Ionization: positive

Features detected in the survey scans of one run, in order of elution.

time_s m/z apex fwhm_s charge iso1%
300 772.448 2.3e6 8 1 44
300 1228.597 1.9e6 8 1 62
300 610.395 1.8e6 8 1 33
300 219.102 4.7e5 8 1 10
301 790.459 2.9e6 8 1 44
301 1247.109 1.6e6 6 2 178
301 628.406 1.5e6 7 1 33
301 642.785 4.9e5 9 2 64
302 632.321 2.4e6 8 2 66
302 738.323 5.7e5 7 1 35
302 638.266 3.2e5 7 1 24
303 634.798 6.0e5 10 2 65
304 304.248 8.5e5 7 1 14
305 430.255 4.9e5 8 1 16
306 521.129 8.4e5 6 1 21
306 700.208 3.5e5 6 1 29
308 214.180 1.9e6 8 1 11
309 727.208 3.9e5 7 1 27
310 599.198 1.5e6 8 1 29
310 581.187 6.6e5 6 1 26
310 563.176 4.5e5 7 1 26
310 287.055 4.2e5 7 1 11
311 465.103 2.1e6 8 1 19
311 649.117 6.4e5 7 1 22
312 611.161 1.8e7 8 1 30
312 303.050 1.6e7 8 1 17
312 296.270 5.4e6 10 1 17
312 148.639 8.7e5 8 - -
312 633.143 8.3e5 8 1 24
312 279.243 4.8e5 9 1 15
312 630.134 3.9e5 6 2 50
315 976.511 1.1e6 6 1 52
315 725.347 6.7e5 5 2 74
315 298.285 5.7e5 7 1 13
315 724.266 3.3e5 5 1 30
316 1268.592 1.1e7 5 1 98
316 812.443 5.3e6 5 1 45
316 1432.661 2.5e6 7 1 71
316 650.390 2.1e6 5 1 38
316 643.313 1.6e6 5 2 63
316 1269.095 1.1e6 4 - -
316 140.956 6.9e5 5 - -
316 1360.637 3.3e5 5 2 128
316 645.793 3.3e5 15 2 70
317 1288.615 6.9e6 7 1 70
317 832.469 3.9e6 7 1 42
317 141.179 2.9e6 3 - -
317 670.416 2.0e6 7 1 39
317 141.291 1.9e6 3 - -
317 1278.603 1.7e6 4 2 146
317 1300.615 1.7e6 7 1 60
317 1289.117 1.6e6 6 1 39
317 141.402 6.3e5 3 - -
317 141.067 6.3e5 5 - -
317 1294.617 4.2e5 4 2 136
317 655.802 4.2e5 6 2 59
317 141.123 3.8e5 6 - -
317 143.181 3.7e5 6 - -
317 663.789 3.3e5 6 2 68
317 659.325 3.2e5 5 2 62
318 1279.610 1.1e7 7 2 114
318 1270.102 6.4e6 7 - -
318 653.325 1.8e6 6 2 59
318 1285.610 1.3e6 7 2 145
318 142.236 7.7e5 7 - -
318 142.180 6.4e5 6 - -
318 1309.564 3.2e5 10 - -
319 141.347 1.9e6 5 1 11
319 645.825 8.9e5 14 - -
320 141.291 8.2e6 5 1 7
320 141.402 2.7e6 5 - -
320 1292.587 6.0e5 10 1 52
320 1138.564 5.2e5 9 1 58
321 1270.607 1.8e8 9 1 73
321 1271.107 7.7e7 8 2 167
321 814.458 4.8e7 12 1 46
321 652.405 2.1e7 12 1 39
321 141.180 1.2e7 7 - -
321 391.284 1.1e7 13 - -
321 141.235 5.2e6 8 - -
321 1274.617 2.0e6 9 1 20
321 654.784 1.6e6 17 2 67
321 141.514 5.7e5 9 - -
321 317.653 5.0e5 9 2 25
321 1283.857 4.7e5 9 1 74
321 1308.561 4.6e5 10 - -
321 1257.560 4.6e5 9 - -
321 317.904 3.2e5 11 - -
323 646.798 2.2e6 16 2 55
323 449.178 6.6e5 6 1 17
323 465.152 5.4e5 7 1 21
323 1108.554 3.6e5 12 1 62
324 644.320 1.1e7 16 2 67
324 141.291 8.6e6 5 - -
325 1279.123 3.9e5 9 - -
325 662.765 3.9e5 16 2 57
325 645.544 3.0e5 14 2 48
326 1169.582 6.8e5 6 2 124
326 1240.598 5.2e5 9 1 63
327 268.202 3.1e7 8 1 15
